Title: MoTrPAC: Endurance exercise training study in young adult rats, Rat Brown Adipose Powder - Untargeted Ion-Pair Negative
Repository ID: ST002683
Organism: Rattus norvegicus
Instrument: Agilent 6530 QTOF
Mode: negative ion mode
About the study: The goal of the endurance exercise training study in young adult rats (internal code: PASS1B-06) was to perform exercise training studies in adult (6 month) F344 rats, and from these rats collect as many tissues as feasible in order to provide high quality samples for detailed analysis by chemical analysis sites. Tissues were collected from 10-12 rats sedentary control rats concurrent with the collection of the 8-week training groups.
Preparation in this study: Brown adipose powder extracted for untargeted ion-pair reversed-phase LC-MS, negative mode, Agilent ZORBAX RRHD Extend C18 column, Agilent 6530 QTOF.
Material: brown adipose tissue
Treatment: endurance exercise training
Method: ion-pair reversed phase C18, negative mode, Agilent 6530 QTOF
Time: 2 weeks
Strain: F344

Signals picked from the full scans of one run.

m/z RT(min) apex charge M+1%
550.887 0.18 2.9e3 - -
362.292 0.23 2.3e3 - -
562.971 0.25 2.1e3 - -
530.908 0.30 2.3e3 - -
119.036 0.35 5.0e3 - -
347.014 0.40 2.0e3 - -
258.992 0.43 2.1e3 - -
658.934 0.43 2.1e3 - -
634.884 0.48 2.3e3 - -
452.915 0.50 2.8e3 - -
692.917 0.51 2.4e3 - -
612.904 0.51 2.0e3 - -
562.984 0.55 2.5e3 - -
658.939 0.58 2.7e3 - -
614.919 0.58 2.1e3 - -
600.953 0.61 2.4e3 - -
638.970 0.63 2.6e3 - -
656.952 0.65 2.2e3 - -
558.962 0.66 3.3e3 - -
536.911 0.66 2.3e3 - -
410.937 0.68 2.3e3 - -
616.929 0.71 3.2e3 - -
574.952 0.75 3.5e3 - -
638.961 0.75 3.0e3 - -
552.893 0.75 2.6e3 - -
612.902 0.75 2.0e3 - -
458.970 0.76 2.0e3 - -
550.891 0.78 2.6e3 - -
640.955 0.78 2.1e3 - -
966.000 0.81 9.5e3 - -
1062.018 0.81 7.3e3 - -
1051.946 0.81 5.9e3 - -
1155.978 0.81 5.5e3 - -
119.036 0.81 3.5e3 - -
540.972 0.81 3.2e3 - -
1157.974 0.81 2.7e3 - -
512.933 0.81 2.4e3 - -
258.992 0.81 2.3e3 - -
562.975 0.81 2.0e3 - -
1079.941 0.83 2.9e3 - -
576.933 0.85 2.6e3 - -
100.934 0.85 2.2e3 - -
618.924 0.88 2.0e3 - -
492.951 0.90 2.9e3 - -
116.929 0.98 9.1e3 - -
662.989 0.99 5.0e3 - -
569.027 1.01 7.3e3 - -
547.028 1.03 7.3e3 - -
1010.994 1.03 6.1e3 - -
758.964 1.04 1.0e4 - -
487.020 1.04 9.3e3 - -
938.949 1.04 9.1e3 - -
1034.933 1.04 8.9e3 - -
928.997 1.04 8.7e3 - -
1116.940 1.04 8.6e3 - -
496.973 1.04 8.1e3 - -
856.944 1.04 8.0e3 - -
306.038 1.04 7.7e3 - -
1025.978 1.04 7.6e3 - -
830.020 1.04 6.1e3 - -
765.988 1.04 5.4e3 - -
1108.979 1.04 5.3e3 - -
1189.978 1.04 4.1e3 - -
772.940 1.08 1.0e4 - -
952.927 1.08 8.3e3 - -
1196.960 1.09 4.1e3 - -
1188.982 1.11 1.1e4 - -
1075.021 1.11 9.9e3 - -
880.944 1.11 8.6e3 - -
798.937 1.11 8.4e3 - -
354.956 1.11 7.6e3 - -
978.922 1.11 7.4e3 - -
1076.907 1.11 7.0e3 - -
961.951 1.11 6.7e3 - -
782.964 1.11 6.7e3 - -
1006.988 1.11 6.3e3 - -
158.997 1.11 5.5e3 - -
1098.958 1.11 5.1e3 - -
1187.951 1.11 5.0e3 - -
1162.962 1.11 4.8e3 - -
945.972 1.11 4.5e3 - -
1097.958 1.11 4.5e3 - -
1164.972 1.11 3.8e3 - -
1174.999 1.11 2.9e3 - -
863.083 1.13 1.0e4 - -
721.017 1.13 9.6e3 - -
1157.023 1.13 9.2e3 - -
601.092 1.13 8.9e3 - -
1173.001 1.13 8.8e3 - -
518.092 1.13 8.6e3 - -
960.068 1.13 8.3e3 - -
1141.047 1.13 6.5e3 - -
224.030 1.13 4.5e3 - -
154.062 1.18 8.6e3 - -
1107.644 1.21 4.2e3 - -
239.077 1.23 8.2e3 - -
375.154 1.23 5.2e3 - -
127.052 1.23 2.9e3 - -
325.126 1.24 8.9e3 - -
271.004 1.24 6.6e3 - -
286.978 1.24 3.4e3 - -
714.108 1.26 9.9e3 - -
537.006 1.26 2.1e3 - -
878.093 1.28 1.1e4 - -
866.160 1.28 8.7e3 - -
616.130 1.28 8.5e3 - -
741.144 1.28 8.4e3 - -
521.033 1.28 2.7e3 - -
304.072 1.29 5.2e3 - -
299.103 1.29 4.7e3 - -
81.954 1.29 3.2e3 - -
666.211 1.29 3.0e3 - -
89.026 1.29 3.0e3 - -
376.033 1.29 2.8e3 - -
394.104 1.29 2.3e3 - -
278.981 1.29 2.3e3 - -
791.227 1.29 2.2e3 - -
768.258 1.31 1.0e4 - -
643.248 1.31 9.6e3 - -
466.124 1.31 7.6e3 - -
339.064 1.31 3.8e3 - -
595.148 1.31 3.3e3 - -
905.382 1.33 9.6e3 - -
900.316 1.33 5.8e3 - -
291.044 1.33 4.7e3 - -
286.061 1.33 4.7e3 - -
298.115 1.33 2.5e3 - -
1158.577 1.33 2.3e3 - -
427.128 1.34 1.1e4 - -
785.411 1.34 9.1e3 - -
118.052 1.34 7.9e3 - -
523.272 1.34 7.6e3 - -
166.030 1.34 5.3e3 - -
174.090 1.34 4.3e3 - -
422.115 1.34 4.1e3 - -
454.138 1.34 3.7e3 - -
131.082 1.34 3.4e3 - -
157.037 1.34 3.1e3 - -
426.132 1.34 2.3e3 - -
333.179 1.36 9.5e3 - -
1045.010 1.36 5.6e3 - -
410.148 1.36 5.3e3 - -
189.090 1.36 4.4e3 - -
277.060 1.36 3.9e3 - -
472.180 1.36 3.3e3 - -
796.285 1.36 2.7e3 - -
491.225 1.36 2.5e3 - -
562.267 1.38 1.1e4 - -
359.152 1.38 8.9e3 - -
283.115 1.38 8.8e3 - -
271.106 1.38 5.9e3 - -
411.098 1.38 4.5e3 - -
98.008 1.38 4.2e3 - -
114.058 1.38 3.7e3 - -
313.129 1.39 8.3e3 - -
59.015 1.39 8.2e3 - -
303.132 1.39 3.6e3 - -
212.066 1.39 2.5e3 - -
222.099 1.39 2.4e3 - -
341.112 1.39 2.3e3 - -
304.077 1.39 2.2e3 - -
139.986 1.39 2.1e3 - -
369.101 1.41 8.6e3 - -
168.044 1.41 7.5e3 - -
396.129 1.41 4.6e3 - -
307.075 1.41 4.0e3 - -
214.182 1.41 3.3e3 - -
448.094 1.41 2.6e3 - -
293.063 1.41 2.5e3 - -
401.167 1.41 2.1e3 - -
323.078 1.43 1.1e4 - -
173.010 1.43 8.2e3 - -
418.138 1.43 6.4e3 1 25
299.138 1.43 6.4e3 - -
464.098 1.43 5.5e3 - -
267.110 1.43 3.6e3 - -
281.127 1.43 3.3e3 - -
406.150 1.43 3.2e3 - -
111.009 1.43 3.0e3 - -
103.041 1.43 2.9e3 - -
982.992 1.43 2.5e3 - -
506.146 1.43 2.2e3 - -
429.129 1.43 2.1e3 - -
637.214 1.43 2.1e3 - -
121.089 1.44 6.5e3 - -
142.999 1.44 5.2e3 - -
314.028 1.44 4.4e3 - -
129.020 1.44 4.3e3 - -
349.092 1.44 4.1e3 - -
611.144 1.44 4.0e3 1 25
211.001 1.44 4.0e3 - -
412.119 1.44 3.2e3 - -
605.116 1.44 3.0e3 - -
361.077 1.44 3.0e3 - -
269.123 1.44 3.0e3 - -
225.101 1.44 2.7e3 - -
313.011 1.44 2.1e3 - -
388.176 1.44 2.1e3 - -
279.074 1.46 7.1e3 1 30
296.135 1.46 6.7e3 - -
